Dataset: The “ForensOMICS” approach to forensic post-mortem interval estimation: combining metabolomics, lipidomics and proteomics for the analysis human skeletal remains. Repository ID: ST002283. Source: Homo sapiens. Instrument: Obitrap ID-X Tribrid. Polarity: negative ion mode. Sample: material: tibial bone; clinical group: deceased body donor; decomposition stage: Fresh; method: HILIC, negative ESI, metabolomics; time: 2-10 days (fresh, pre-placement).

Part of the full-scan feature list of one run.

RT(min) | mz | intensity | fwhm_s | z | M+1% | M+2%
2.55 | 686.427 | 5.9e4 | 19 | - | - | -
2.55 | 437.238 | 5.8e4 | 5 | - | - | -
2.55 | 748.646 | 5.6e4 | 4 | 1 | 61 | -
2.55 | 687.155 | 5.5e4 | 7 | - | - | -
2.55 | 427.161 | 4.8e4 | 7 | - | - | -
2.55 | 395.289 | 4.8e4 | 5 | - | - | -
2.55 | 463.281 | 4.4e4 | 6 | - | - | -
2.55 | 418.305 | 4.0e4 | 5 | - | - | -
2.55 | 433.362 | 4.0e4 | 8 | - | - | -
2.55 | 707.470 | 3.9e4 | 9 | - | - | -
2.55 | 749.124 | 3.9e4 | 7 | - | - | -
2.55 | 713.471 | 3.8e4 | 10 | - | - | -
2.55 | 622.416 | 3.8e4 | 4 | - | - | -
2.55 | 712.643 | 3.8e4 | 2 | - | - | -
2.55 | 473.253 | 3.8e4 | 4 | - | - | -
2.55 | 385.937 | 3.5e4 | 15 | - | - | -
2.55 | 509.267 | 3.5e4 | 7 | - | - | -
2.55 | 796.282 | 3.3e4 | 2 | - | - | -
2.55 | 437.307 | 3.1e4 | 6 | - | - | -
2.55 | 558.303 | 3.1e4 | 3 | - | - | -
2.55 | 605.440 | 3.0e4 | 9 | - | - | -
2.56 | 660.398 | 1.6e5 | 16 | 1 | 45 | -
2.56 | 639.500 | 1.5e5 | 4 | 1 | 53 | -
2.56 | 433.330 | 1.4e5 | 7 | 1 | 38 | -
2.56 | 528.342 | 1.3e5 | 4 | 1 | 40 | -
2.56 | 451.309 | 1.3e5 | 25 | - | - | -
2.56 | 455.248 | 1.2e5 | 11 | - | - | -
2.56 | 581.452 | 1.2e5 | 4 | 1 | 42 | -
2.56 | 477.155 | 1.2e5 | 6 | - | - | -
2.56 | 650.606 | 1.1e5 | 4 | 1 | 45 | -
2.56 | 387.285 | 1.1e5 | 4 | 1 | 38 | -
2.56 | 475.155 | 9.8e4 | 7 | - | - | -
2.56 | 415.206 | 9.7e4 | 4 | 1 | 35 | -
2.56 | 505.334 | 8.8e4 | 6 | - | - | -
2.56 | 572.341 | 6.9e4 | 15 | - | - | -
2.56 | 778.545 | 6.5e4 | 5 | 1 | 67 | -
2.56 | 476.156 | 6.0e4 | 6 | - | - | -
2.56 | 492.277 | 5.5e4 | 5 | - | - | -
2.56 | 498.305 | 5.4e4 | 5 | - | - | -
2.56 | 649.438 | 5.3e4 | 4 | 1 | 45 | -
2.56 | 653.552 | 5.0e4 | 5 | - | - | -
2.56 | 473.155 | 4.9e4 | 6 | - | - | -
2.56 | 400.907 | 4.9e4 | 7 | - | - | -
2.56 | 464.310 | 4.7e4 | 4 | - | - | -
2.56 | 506.358 | 4.6e4 | 4 | - | - | -
2.56 | 681.137 | 4.6e4 | 7 | - | - | -
2.56 | 586.357 | 4.5e4 | 7 | - | - | -
2.56 | 728.295 | 4.2e4 | 5 | - | - | -
2.56 | 925.767 | 3.5e4 | 5 | - | - | -
2.56 | 477.357 | 3.4e4 | 13 | - | - | -
2.56 | 376.106 | 3.3e4 | 17 | - | - | -
2.56 | 486.349 | 3.3e4 | 8 | - | - | -
2.56 | 595.492 | 3.3e4 | 6 | - | - | -
2.56 | 387.113 | 3.2e4 | 7 | - | - | -
2.56 | 823.129 | 3.2e4 | 5 | - | - | -
2.56 | 613.391 | 3.2e4 | 9 | - | - | -
2.56 | 420.203 | 3.1e4 | 4 | - | - | -
2.57 | 683.544 | 1.3e5 | 7 | 1 | 60 | 21
2.57 | 763.573 | 1.0e5 | 15 | - | - | -
2.57 | 500.365 | 9.8e4 | 7 | 1 | 29 | -
2.57 | 363.264 | 9.3e4 | 7 | 1 | 26 | -
2.57 | 642.393 | 9.0e4 | 5 | 1 | 64 | -
2.57 | 660.308 | 8.2e4 | 3 | - | - | -
2.57 | 474.156 | 8.0e4 | 8 | - | - | -
2.57 | 578.368 | 6.4e4 | 6 | - | - | -
2.57 | 409.188 | 6.0e4 | 4 | - | - | -
2.57 | 483.193 | 5.9e4 | 4 | - | - | -
2.57 | 477.175 | 5.3e4 | 5 | - | - | -
2.57 | 479.157 | 4.7e4 | 7 | - | - | -
2.57 | 725.481 | 3.7e4 | 9 | - | - | -
2.57 | 375.208 | 3.7e4 | 9 | - | - | -
2.57 | 644.195 | 3.4e4 | 3 | - | - | -
2.58 | 565.408 | 7.9e4 | 5 | - | - | -
2.58 | 619.167 | 5.3e4 | 5 | - | - | -
2.58 | 755.142 | 5.0e4 | 7 | - | - | -
2.58 | 551.180 | 4.4e4 | 5 | - | - | -
2.58 | 381.335 | 4.3e4 | 8 | - | - | -
2.58 | 396.846 | 4.2e4 | 22 | - | - | -
2.58 | 776.218 | 3.6e4 | 6 | - | - | -
2.58 | 808.660 | 3.4e4 | 2 | - | - | -
2.59 | 434.302 | 8.5e4 | 6 | - | - | -
2.59 | 1115.033 | 5.6e4 | 5 | - | - | -
2.59 | 361.124 | 4.7e4 | 9 | - | - | -
2.59 | 532.821 | 3.5e4 | 13 | - | - | -
2.59 | 711.501 | 3.1e4 | 4 | - | - | -
2.59 | 631.455 | 3.1e4 | 4 | - | - | -
2.59 | 629.471 | 3.0e4 | 4 | - | - | -
2.60 | 355.283 | 9.3e4 | 5 | - | - | -
2.60 | 656.489 | 5.9e4 | 3 | - | - | -
2.60 | 447.144 | 5.7e4 | 7 | - | - | -
2.60 | 613.150 | 5.6e4 | 7 | - | - | -
2.60 | 662.324 | 4.3e4 | 6 | - | - | -
2.60 | 465.168 | 3.9e4 | 16 | - | - | -
2.60 | 358.149 | 3.2e4 | 14 | - | - | -
2.60 | 624.218 | 3.0e4 | 3 | - | - | -
2.60 | 371.237 | 3.0e4 | 6 | - | - | -
2.61 | 372.274 | 1.6e5 | 4 | 1 | 21 | -
2.61 | 768.555 | 1.4e5 | 5 | 1 | 47 | -
2.61 | 387.161 | 1.4e5 | 4 | 1 | 20 | 96
2.61 | 640.243 | 1.4e5 | 5 | - | - | -
2.61 | 423.273 | 1.1e5 | 6 | - | - | -
2.61 | 368.279 | 1.1e5 | 5 | 1 | 17 | -
2.61 | 419.351 | 9.1e4 | 5 | - | - | -
2.61 | 594.336 | 8.6e4 | 6 | 1 | 29 | -
2.61 | 536.197 | 8.3e4 | 49 | - | - | -
2.61 | 411.268 | 7.6e4 | 10 | - | - | -
2.61 | 552.461 | 7.5e4 | 5 | - | - | -
2.61 | 757.450 | 7.4e4 | 5 | - | - | -
2.61 | 416.299 | 7.0e4 | 4 | - | - | -
2.61 | 419.172 | 6.8e4 | 5 | - | - | -
2.61 | 531.328 | 6.6e4 | 5 | - | - | -
2.61 | 551.379 | 6.5e4 | 4 | - | - | -
2.61 | 708.230 | 6.1e4 | 6 | - | - | -
2.61 | 657.506 | 6.0e4 | 4 | - | - | -
2.61 | 589.444 | 5.1e4 | 7 | - | - | -
2.61 | 431.190 | 5.1e4 | 10 | - | - | -
2.61 | 606.321 | 5.0e4 | 12 | - | - | -
2.61 | 355.262 | 4.8e4 | 3 | - | - | -
2.61 | 484.329 | 4.5e4 | 9 | - | - | -
2.61 | 593.364 | 4.5e4 | 13 | - | - | -
2.61 | 621.332 | 4.4e4 | 3 | - | - | -
2.61 | 466.292 | 4.4e4 | 5 | - | - | -
2.61 | 391.155 | 4.3e4 | 4 | - | - | -
2.61 | 538.232 | 4.1e4 | 2 | - | - | -
2.61 | 440.284 | 4.0e4 | 14 | - | - | -
2.61 | 361.250 | 4.0e4 | 5 | - | - | -
2.61 | 370.295 | 3.7e4 | 7 | - | - | -
2.61 | 362.245 | 3.7e4 | 3 | - | - | -
2.61 | 588.372 | 3.5e4 | 4 | - | - | -
2.61 | 892.630 | 3.4e4 | 8 | 1 | 69 | -
2.61 | 601.376 | 3.4e4 | 18 | - | - | -
2.61 | 607.455 | 3.3e4 | 7 | - | - | -
2.61 | 650.366 | 3.3e4 | 22 | - | - | -
2.61 | 474.851 | 3.2e4 | 4 | - | - | -
2.61 | 413.265 | 3.0e4 | 13 | - | - | -
2.62 | 683.459 | 1.0e5 | 4 | 1 | 59 | 96
2.62 | 536.234 | 5.6e4 | 4 | - | - | -
2.62 | 795.614 | 5.6e4 | 4 | 1 | 52 | -
2.62 | 424.275 | 5.4e4 | 6 | - | - | -
2.62 | 441.279 | 4.9e4 | 13 | - | - | -
2.62 | 421.168 | 4.8e4 | 5 | - | - | -
2.62 | 534.282 | 4.4e4 | 12 | - | - | -
2.62 | 561.301 | 4.4e4 | 17 | - | - | -
2.62 | 480.340 | 4.1e4 | 8 | - | - | -
2.62 | 718.363 | 4.0e4 | 15 | - | - | -
2.62 | 709.485 | 3.7e4 | 10 | - | - | -
2.62 | 666.259 | 3.6e4 | 6 | - | - | -
2.62 | 611.380 | 3.6e4 | 3 | - | - | -
2.62 | 461.292 | 3.6e4 | 4 | - | - | -
2.62 | 586.324 | 3.5e4 | 16 | - | - | -
2.62 | 482.357 | 3.4e4 | 5 | - | - | -
2.62 | 495.149 | 3.3e4 | 9 | - | - | -
2.62 | 765.378 | 3.3e4 | 4 | - | - | -
2.62 | 416.177 | 3.3e4 | 3 | - | - | -
2.62 | 794.570 | 3.2e4 | 6 | - | - | -
2.62 | 364.209 | 3.2e4 | 8 | - | - | -
2.62 | 541.352 | 3.1e4 | 4 | - | - | -
2.62 | 726.479 | 3.1e4 | 6 | - | - | -
2.62 | 573.344 | 3.1e4 | 4 | - | - | -
2.62 | 877.658 | 3.1e4 | 19 | - | - | -
2.62 | 395.314 | 3.1e4 | 5 | - | - | -
2.63 | 585.486 | 6.9e4 | 5 | 1 | 47 | -
2.63 | 598.271 | 5.7e4 | 7 | 1 | 35 | -
2.63 | 414.180 | 5.0e4 | 4 | - | - | -
2.63 | 376.260 | 4.5e4 | 5 | - | - | -
2.63 | 649.370 | 3.5e4 | 15 | - | - | -
2.63 | 688.339 | 3.3e4 | 5 | - | - | -
2.63 | 510.348 | 3.0e4 | 7 | - | - | -
2.64 | 483.326 | 1.1e5 | 15 | - | - | -
2.64 | 386.289 | 8.6e4 | 5 | - | - | -
2.64 | 675.387 | 8.5e4 | 12 | 1 | 42 | -
2.64 | 396.257 | 4.3e4 | 11 | - | - | -
2.64 | 409.305 | 3.8e4 | 4 | - | - | -
2.64 | 379.351 | 3.5e4 | 3 | - | - | -
2.64 | 370.077 | 3.4e4 | 6 | - | - | -
2.65 | 416.282 | 1.1e5 | 11 | 1 | 27 | -
2.65 | 519.388 | 3.8e4 | 18 | - | - | -
2.65 | 734.247 | 3.3e4 | 5 | - | - | -
2.66 | 490.297 | 1.2e5 | 3 | 1 | 50 | -
2.66 | 530.284 | 1.0e5 | 7 | 1 | 37 | -
2.66 | 373.234 | 9.5e4 | 3 | 1 | 26 | -
2.66 | 530.368 | 7.6e4 | 9 | 1 | 38 | -
2.66 | 709.559 | 7.4e4 | 4 | 1 | 55 | -
2.66 | 620.352 | 6.4e4 | 6 | 1 | 31 | -
2.66 | 389.244 | 6.4e4 | 5 | 1 | 32 | -
2.66 | 454.326 | 5.5e4 | 5 | 1 | 29 | -
2.66 | 604.383 | 5.0e4 | 6 | 1 | 52 | -
2.66 | 689.391 | 4.4e4 | 31 | - | - | -
2.66 | 367.085 | 4.2e4 | 11 | - | - | -
2.66 | 412.121 | 4.0e4 | 8 | - | - | -
2.66 | 599.505 | 3.7e4 | 5 | - | - | -
2.66 | 444.298 | 3.3e4 | 4 | - | - | -
2.66 | 471.316 | 3.1e4 | 4 | - | - | -
2.67 | 538.349 | 5.0e4 | 9 | - | - | -
2.67 | 366.086 | 3.8e4 | 14 | - | - | -
2.67 | 407.289 | 3.4e4 | 5 | - | - | -
2.68 | 438.297 | 4.0e4 | 4 | 1 | 43 | -
2.69 | 731.154 | 6.2e4 | 7 | 1 | 71 | 51
2.69 | 380.861 | 3.2e4 | 8 | - | - | -
2.70 | 807.152 | 7.9e4 | 7 | - | - | -
